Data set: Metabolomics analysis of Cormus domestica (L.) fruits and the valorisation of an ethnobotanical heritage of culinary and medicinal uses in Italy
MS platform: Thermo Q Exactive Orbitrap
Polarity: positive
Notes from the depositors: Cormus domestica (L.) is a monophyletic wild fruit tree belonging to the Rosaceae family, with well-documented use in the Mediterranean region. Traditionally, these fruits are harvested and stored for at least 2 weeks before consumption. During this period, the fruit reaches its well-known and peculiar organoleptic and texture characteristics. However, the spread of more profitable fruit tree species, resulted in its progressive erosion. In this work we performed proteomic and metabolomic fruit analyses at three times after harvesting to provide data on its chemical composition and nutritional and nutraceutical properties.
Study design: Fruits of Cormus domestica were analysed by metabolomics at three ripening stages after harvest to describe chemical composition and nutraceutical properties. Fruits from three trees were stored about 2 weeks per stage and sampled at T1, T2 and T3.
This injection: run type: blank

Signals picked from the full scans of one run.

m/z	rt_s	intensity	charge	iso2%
339.2501	573	5.5e5	-	-
299.2190	573	3.6e5	-	-
272.9069	573	3.4e5	-	-
355.2838	573	3.1e5	-	-
159.0155	574	3.4e5	-	-
353.1452	574	2.9e5	-	-
259.1537	575	2.9e5	-	-
141.9583	575	1.3e6	-	-
274.1879	575	1.1e6	-	-
378.2482	575	9.7e5	-	-
399.1775	575	5.5e5	-	-
315.1951	575	4.4e5	-	-
420.2948	575	4.1e5	-	-
337.1769	575	4.1e5	-	-
332.2580	576	4.7e5	-	-
318.2422	576	4.2e5	-	-
293.1720	576	2.2e6	1	-
374.3259	576	4.3e5	-	-
271.1901	576	4.1e5	-	-
222.1825	576	1.8e6	1	-
395.2400	576	3.5e5	-	-
149.0057	577	5.5e5	-	-
188.1643	577	3.6e5	-	-
125.0708	577	3.4e5	-	-
153.0546	577	3.0e5	-	-
285.2422	577	1.1e6	-	-
293.2085	578	2.0e6	1	-
271.2265	578	8.3e5	-	-
229.1795	578	3.4e5	-	-
82.9447	578	3.2e5	-	-
332.3308	578	1.8e6	1	-
141.9584	578	1.3e6	-	-
137.0595	578	5.9e5	-	-
178.9746	578	4.1e5	-	-
506.5290	578	3.3e5	-	-
307.1876	578	3.3e5	-	-
96.0442	578	3.2e5	-	-
281.2666	578	3.2e5	-	-
104.0704	578	3.1e5	-	-
102.0548	578	3.0e5	-	-
155.1539	578	3.0e5	-	-
240.2318	578	2.9e5	-	-
143.0358	578	2.7e5	-	-
305.2084	579	3.9e5	-	-
425.2869	579	3.4e5	-	-
377.2293	579	3.0e5	-	-
167.0673	579	2.8e5	-	-
301.0751	579	2.8e5	-	-
149.0063	579	5.9e5	-	-
265.2159	579	6.2e5	-	-
212.1430	579	5.6e5	-	-
287.1978	580	1.3e6	-	-
100.9582	580	3.1e5	-	-
191.1791	580	3.1e5	-	-
292.2040	580	2.8e5	-	-
275.1979	580	7.1e5	-	-
314.1856	580	6.2e5	-	-
196.0135	580	2.9e5	-	-
399.2501	580	2.8e5	-	-
421.2321	580	5.6e5	-	-
279.2302	581	4.8e5	-	-
281.1872	581	3.8e5	-	-
85.0759	581	2.8e5	-	-
303.1692	582	6.8e5	-	-
235.1664	582	7.3e5	-	-
116.9900	582	3.2e5	-	-
292.2244	582	3.1e5	-	-
425.2868	583	8.0e5	-	-
225.1822	583	5.0e5	-	-
130.9649	583	3.8e5	-	-
141.9584	583	1.3e6	-	-
265.1771	583	9.4e5	-	-
339.2502	583	4.5e5	-	-
377.2658	584	3.3e5	-	-
209.0330	584	2.9e5	-	-
214.2162	584	4.4e5	-	-
130.9647	584	3.5e5	-	-
107.0490	585	5.0e5	-	-
256.2349	585	2.8e5	-	-
318.2636	585	1.7e6	-	-
311.1616	585	1.3e6	-	-
310.2373	585	1.2e6	-	-
121.1010	585	6.6e5	-	-
357.1581	585	6.4e5	-	-
363.1749	585	3.5e5	-	-
231.1588	585	2.0e6	-	-
139.1115	585	1.0e6	-	-
338.2319	585	6.3e5	-	-
204.9690	585	3.2e5	-	-
302.2323	586	9.2e5	-	-
268.0822	586	6.5e5	-	-
455.3338	586	3.7e5	-	-
335.2189	586	3.0e5	-	-
342.2222	586	9.2e5	-	-
255.1927	586	6.2e5	-	-
221.1536	586	5.3e5	-	-
450.3783	586	4.4e5	-	-
292.2844	586	3.3e5	-	-
114.9611	586	3.2e5	-	-
191.1427	586	3.2e5	-	-
163.0752	586	3.0e5	-	-
349.2345	586	1.5e6	-	-
247.2265	586	1.2e6	-	-
243.1352	586	8.6e5	-	-
206.1662	586	8.6e5	-	-
165.0910	586	5.8e5	-	-
228.1481	586	3.3e5	-	-
245.0504	586	2.8e5	-	-
264.2530	586	8.8e5	-	-
224.0559	587	1.1e6	-	-
317.2083	587	5.9e5	-	-
350.2380	587	3.3e5	-	-
326.3777	587	1.3e6	1	-
371.2399	587	3.9e5	-	-
130.9646	587	3.3e5	-	-
165.9876	587	2.9e5	-	-
365.2295	588	3.7e5	-	-
159.0156	588	3.4e5	-	-
355.2836	588	3.3e5	-	-
265.2522	588	3.2e5	-	-
185.1534	588	3.0e5	-	-
332.2791	588	1.0e6	-	-
377.1905	588	4.5e5	-	-
371.1736	588	3.5e5	-	-
317.1145	588	3.3e5	-	-
287.2214	588	2.0e6	1	-
325.1772	588	6.7e5	-	-
316.2481	588	6.3e5	-	-
391.1065	588	5.1e5	-	-
225.1820	588	4.4e5	-	-
99.0803	588	2.8e5	-	-
313.2346	589	2.3e6	1	-
117.0908	589	3.6e5	-	-
291.2527	589	3.3e5	-	-
393.2606	589	1.5e6	1	-
143.0701	589	8.0e5	-	-
161.0806	589	7.4e5	-	-
290.2323	589	6.0e5	-	-
175.0962	589	5.3e5	-	-
311.1616	589	4.8e5	-	-
303.1471	589	3.3e5	-	-
293.1743	590	6.9e5	-	-
130.9649	590	3.7e5	-	-
315.1563	590	2.3e6	1	-
357.2608	590	1.6e6	1	-
311.1260	590	1.2e6	-	-
156.9539	590	3.0e5	-	-
319.0784	590	2.8e5	-	-
427.3025	591	7.5e5	-	-
347.2189	591	5.2e5	-	-
269.2084	592	2.2e6	1	-
401.2868	592	1.0e6	-	-
297.2036	592	6.8e5	-	-
247.2264	592	4.0e5	-	-
395.2763	592	1.3e6	1	-
226.1587	592	1.0e6	-	-
445.3129	592	6.8e5	-	-
149.0064	592	6.2e5	-	-
152.0083	592	2.8e5	-	-
489.3392	593	4.1e5	-	-
827.4391	593	5.0e5	-	-
301.2155	593	4.4e5	-	-
448.2899	593	4.3e5	-	-
330.3362	593	3.6e5	-	-
462.3055	593	3.3e5	-	-
345.2032	593	3.0e5	-	-
609.3391	593	1.4e6	1	-
441.1878	593	7.5e5	-	-
323.1977	593	7.0e5	-	-
329.1589	593	3.7e5	-	-
301.1618	593	3.1e5	-	-
337.2346	593	3.0e5	-	-
533.3652	593	2.9e5	-	-
96.0442	593	2.8e5	-	-
298.3465	594	1.7e6	1	-
397.2191	594	3.0e5	-	-
293.1509	594	4.9e5	-	-
162.9914	594	1.6e6	-	-
271.1690	594	3.6e5	-	-
371.3264	595	2.0e6	1	-
351.1929	595	2.8e5	-	-
173.9817	595	6.4e5	-	-
130.9645	595	3.0e5	-	-
116.9900	595	3.6e5	-	-
270.3153	595	3.2e5	-	-
445.3131	596	3.6e5	-	-
489.3392	596	3.5e5	-	-
305.2085	596	2.9e5	-	-
411.2713	597	5.2e5	-	-
149.0060	597	6.0e5	-	-
315.2292	598	3.3e5	-	-
297.2036	599	3.3e5	-	-
98.9594	599	3.7e5	-	-
281.2665	599	2.9e5	-	-
357.3470	599	3.8e5	-	-
274.1586	599	2.9e5	-	-
591.2709	600	1.1e6	1	-
320.2557	600	1.6e6	1	-
351.1796	600	4.0e5	-	-
373.1617	601	1.5e6	1	-
351.2501	601	1.1e6	1	-
249.1823	601	9.7e5	-	-
400.3414	601	3.3e5	-	-
725.3649	601	3.3e5	-	-
319.2241	602	9.8e5	-	-
149.0069	602	6.9e5	-	-
372.3467	602	4.7e5	-	-
167.0673	602	2.9e5	-	-
283.2242	602	9.5e5	-	-
240.2319	602	2.9e5	-	-
371.2764	602	2.8e5	-	-
141.9583	602	9.6e5	-	-
116.9823	602	3.3e5	-	-
149.0230	603	1.5e6	-	-
250.2138	603	4.2e5	-	-
415.3026	604	3.4e5	-	-
409.2557	604	3.4e5	-	-
307.2241	605	1.7e6	1	-
355.1521	605	4.0e5	-	-
301.2137	605	3.5e5	-	-
149.0188	605	5.2e5	-	-
428.3728	605	3.5e5	-	-
331.2839	605	3.1e5	-	-
269.2087	605	8.2e5	-	-
367.2815	605	7.0e5	-	-
311.2189	605	4.8e5	-	-
96.0442	605	2.8e5	-	-
527.3913	606	5.0e5	-	-
162.9914	606	1.4e6	-	-
149.0181	606	5.7e5	-	-
333.2760	606	4.2e5	-	-
116.9901	606	3.3e5	-	-
165.9876	607	3.3e5	-	-
281.2665	607	2.9e5	-	-
321.2398	607	1.5e6	1	-
395.2764	607	1.3e6	1	-
130.9649	609	3.0e5	-	-
141.9583	609	1.0e6	-	-
283.2241	609	7.0e5	-	-
149.0060	609	6.5e5	-	-
188.1643	609	3.0e5	-	-
149.0230	610	1.3e6	-	-
365.1930	610	6.7e5	-	-
485.1119	610	4.2e5	-	-
141.0906	610	4.6e5	-	-
309.2760	610	3.1e5	-	-
327.2509	610	8.0e5	-	-
379.2450	611	1.0e6	1	-
371.2763	611	5.9e5	-	-
427.2449	611	7.6e5	-	-
371.1622	611	4.9e5	-	-
363.2503	611	4.9e5	-	-
235.2053	611	7.6e5	-	-
415.3024	611	5.0e5	-	-
345.2375	611	3.7e5	-	-
459.3286	612	5.2e5	-	-
135.0802	612	5.0e5	-	-
739.3810	612	3.8e5	-	-
407.2762	612	3.8e5	-	-
503.3546	612	3.4e5	-	-
265.2523	612	3.1e5	-	-
162.9914	612	1.4e6	-	-
165.9875	612	2.8e5	-	-
399.1782	613	4.3e5	-	-
358.3675	613	5.7e5	-	-
375.2501	613	4.9e5	-	-
285.2785	613	4.8e5	-	-
213.1090	613	2.8e5	-	-
307.2604	613	1.3e6	1	-
293.2470	613	5.7e5	-	-
429.2609	613	4.5e5	-	-
419.2762	613	3.2e5	-	-
309.2411	614	8.8e5	-	-
141.9583	614	1.1e6	-	-
463.3024	614	2.8e5	-	-
149.0060	614	5.7e5	-	-
337.2345	615	1.7e6	1	-
315.2527	615	5.9e5	-	-
307.2028	615	5.5e5	-	-
367.2816	615	3.9e5	-	-
169.0861	615	3.1e5	-	-
384.1930	615	1.9e6	1	-
298.3465	615	4.9e5	-	-
285.2209	615	4.2e5	-	-
250.0859	615	4.1e5	-	-
149.0065	616	6.0e5	-	-
425.2868	616	2.7e5	-	-
293.2084	616	8.2e5	-	-
309.2761	616	4.2e5	-	-
381.2971	616	3.0e5	-	-
343.2839	617	1.0e6	-	-
360.3104	617	5.7e5	-	-
443.2045	617	5.3e5	-	-
284.3309	617	3.5e5	-	-
380.3366	617	2.2e6	1	-
141.9583	617	1.0e6	-	-
336.3105	617	8.7e5	-	-
263.1979	617	4.9e5	-	-
319.2839	617	4.1e5	-	-
270.3153	617	3.2e5	-	-
506.5291	617	2.8e5	-	-
424.3628	617	2.3e6	1	-
149.0230	617	1.4e6	-	-
162.9914	617	1.3e6	-	-
257.1896	617	1.2e6	1	-
363.3101	617	9.3e5	-	-
259.2054	617	5.6e5	-	-
141.0906	617	5.1e5	-	-
427.2455	617	4.4e5	-	-
325.2350	617	2.9e5	-	-
433.1536	617	2.9e5	-	-
407.3364	618	6.0e5	-	-
311.1978	618	3.0e5	-	-
451.3624	618	4.3e5	-	-
149.0060	618	6.4e5	-	-
693.4753	618	9.0e5	1	-
149.0063	618	7.1e5	-	-
644.4935	618	7.0e5	-	-
380.2456	618	4.8e5	-	-
512.4152	619	2.2e6	1	-
649.4490	619	1.4e6	-	-
556.4414	619	1.3e6	1	-
149.0229	619	1.1e6	-	-
600.4678	619	1.0e6	1	-
469.3924	619	6.5e5	-	-
605.4228	619	2.2e6	1	-
430.3886	619	1.2e6	1	-
487.2305	619	5.4e5	-	-
213.1090	619	2.9e5	-	-
323.2190	619	9.1e5	-	-
737.5016	619	4.9e5	-	-
158.1174	619	3.1e5	-	-
141.0905	620	4.0e5	-	-
193.0836	620	2.8e5	-	-
209.0003	620	2.8e5	-	-
162.9913	620	1.3e6	-	-
650.4525	620	5.6e5	-	-
688.5197	621	3.6e5	-	-
531.2567	621	4.4e5	-	-
362.3261	621	2.8e5	-	-
235.1691	621	2.8e5	-	-
277.2136	621	9.4e5	-	-
329.2447	621	5.7e5	-	-
149.0229	622	1.3e6	-	-
228.1956	622	4.1e5	-	-
599.4487	622	4.0e5	-	-
237.2210	622	3.6e5	-	-
292.1984	622	3.4e5	-	-
155.1539	622	3.1e5	-	-
325.2346	622	1.3e6	-	-
349.2135	622	4.3e5	-	-
356.3154	622	3.4e5	-	-
159.0156	622	3.3e5	-	-
427.2452	623	4.9e5	-	-
575.2830	623	4.7e5	-	-
433.1536	623	3.5e5	-	-
421.3397	623	1.2e6	-	-
345.2996	623	4.2e5	-	-
327.2890	623	4.1e5	-	-
425.2868	623	1.5e6	1	-
371.2188	623	1.1e6	1	-
399.3577	623	7.8e5	-	-
619.3092	623	4.8e5	-	-
309.2762	623	3.3e5	-	-
409.2921	624	3.2e5	-	-
162.9914	624	1.3e6	-	-
149.0069	624	6.5e5	-	-
374.3023	624	5.0e5	-	-
292.2844	624	5.2e5	-	-
275.2578	625	1.5e6	-	-
332.2791	625	4.0e5	-	-
263.2366	625	3.2e5	-	-
381.2970	625	3.1e5	-	-
360.3103	625	2.8e5	-	-
139.9878	625	2.8e5	-	-
295.2628	625	1.2e6	-	-
439.2660	625	1.1e6	-	-
351.2292	625	5.0e5	-	-
116.9823	625	4.4e5	-	-
663.3355	625	3.2e5	-	-
319.2838	625	5.8e5	-	-
363.3101	625	4.2e5	-	-
143.0357	625	3.1e5	-	-
336.3104	625	5.3e5	-	-
380.3366	625	5.2e5	-	-
600.4671	625	3.6e5	-	-
547.2150	625	3.0e5	-	-
184.9951	625	2.8e5	-	-
162.9913	626	1.2e6	-	-
429.2615	626	3.6e5	-	-
379.2813	626	3.4e5	-	-
361.2343	626	1.8e6	1	-
307.2258	626	1.2e6	-	-
149.0229	627	1.4e6	-	-
335.2213	627	9.1e5	-	-
399.2111	627	7.1e5	-	-
309.2399	627	6.5e5	-	-
377.2288	627	3.3e5	-	-
267.2291	627	8.8e5	-	-
360.3103	627	4.6e5	-	-
